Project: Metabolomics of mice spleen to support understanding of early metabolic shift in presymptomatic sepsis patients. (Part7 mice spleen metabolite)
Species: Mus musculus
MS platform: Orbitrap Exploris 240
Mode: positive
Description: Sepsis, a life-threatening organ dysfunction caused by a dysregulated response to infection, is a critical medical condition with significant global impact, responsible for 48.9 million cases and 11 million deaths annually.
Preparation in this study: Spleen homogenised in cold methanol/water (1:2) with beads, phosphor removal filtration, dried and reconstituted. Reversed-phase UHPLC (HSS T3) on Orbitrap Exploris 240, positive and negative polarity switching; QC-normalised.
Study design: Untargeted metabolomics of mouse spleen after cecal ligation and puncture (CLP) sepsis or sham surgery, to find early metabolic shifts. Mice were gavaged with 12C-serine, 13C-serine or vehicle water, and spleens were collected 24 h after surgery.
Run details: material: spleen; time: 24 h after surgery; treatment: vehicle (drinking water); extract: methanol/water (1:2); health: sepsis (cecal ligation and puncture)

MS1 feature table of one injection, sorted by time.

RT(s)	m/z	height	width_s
440	776.198	2.0e5	5
440	380.252	1.4e6	3
440	213.149	2.6e5	8
440	297.204	1.4e5	11
441	129.091	8.7e5	3
441	104.963	1.9e5	167
442	198.149	9.0e5	3
442	199.169	2.4e5	13
442	186.149	6.7e5	5
442	780.201	5.2e5	3
442	651.368	5.1e5	3
442	779.999	5.1e5	3
442	780.401	4.3e5	3
442	149.023	1.9e5	11
443	177.127	7.8e5	4
443	779.800	3.1e5	4
443	236.907	2.3e5	28
444	183.138	1.1e6	3
444	207.159	1.0e6	3
444	201.148	6.3e5	3
444	165.127	4.6e5	3
444	287.222	2.2e5	9
444	95.085	1.1e6	3
446	457.339	1.5e6	3
446	739.741	1.4e6	3
446	862.945	1.3e6	5
446	796.527	1.2e6	4
446	766.878	9.4e5	6
446	767.285	7.4e5	3
446	828.148	6.9e5	3
446	767.729	6.2e5	3
446	828.065	6.0e5	3
446	739.847	5.6e5	7
446	798.413	5.3e5	3
446	796.293	1.4e6	3
446	739.525	1.4e6	3
446	828.388	1.4e6	5
446	796.603	1.4e6	3
446	355.137	1.3e6	3
446	798.333	1.2e6	4
446	739.561	1.1e6	4
446	828.430	1.1e6	3
446	828.267	1.1e6	3
446	862.820	8.1e5	3
446	739.813	7.2e5	3
446	739.883	6.9e5	3
446	766.394	6.6e5	5
446	900.159	6.3e5	5
446	767.765	5.5e5	4
446	788.238	4.8e5	5
446	797.176	3.7e5	4
446	769.060	3.7e5	5
446	769.026	3.3e5	8
447	739.634	1.4e6	3
447	766.841	1.3e6	3
447	862.779	1.2e6	3
447	739.597	1.1e6	4
447	862.694	1.1e6	3
447	828.187	9.3e5	4
447	798.868	7.3e5	4
447	769.174	7.1e5	3
447	794.716	5.6e5	3
447	768.802	4.2e5	5
448	707.389	1.3e6	3
448	796.681	1.2e6	3
448	941.259	6.3e5	3
448	309.227	1.1e6	5
448	707.139	1.0e6	3
448	565.912	8.9e5	3
448	706.889	8.6e5	3
448	565.711	6.4e5	3
449	255.157	5.3e5	3
449	155.143	3.9e5	3
450	167.107	4.2e5	15
450	563.109	8.0e5	3
450	938.176	6.8e5	3
450	937.508	6.0e5	3
451	965.744	5.2e5	3
451	226.951	2.0e5	15
452	965.994	5.4e5	3
452	293.196	4.6e5	3
452	100.076	2.3e5	3
452	101.060	2.8e5	5
454	212.164	1.2e6	3
454	264.873	2.0e5	15
454	158.027	1.5e6	3
454	211.133	1.9e5	15
455	197.151	7.8e5	3
455	109.065	6.2e5	3
455	392.233	4.8e5	3
455	83.086	4.4e5	5
455	151.112	4.1e5	5
455	315.134	3.9e5	3
455	84.960	2.2e5	14
455	382.837	2.2e5	15
455	179.107	1.5e5	7
456	347.170	1.1e6	2
456	268.188	8.0e5	3
456	236.162	6.7e5	3
456	179.143	2.5e5	7
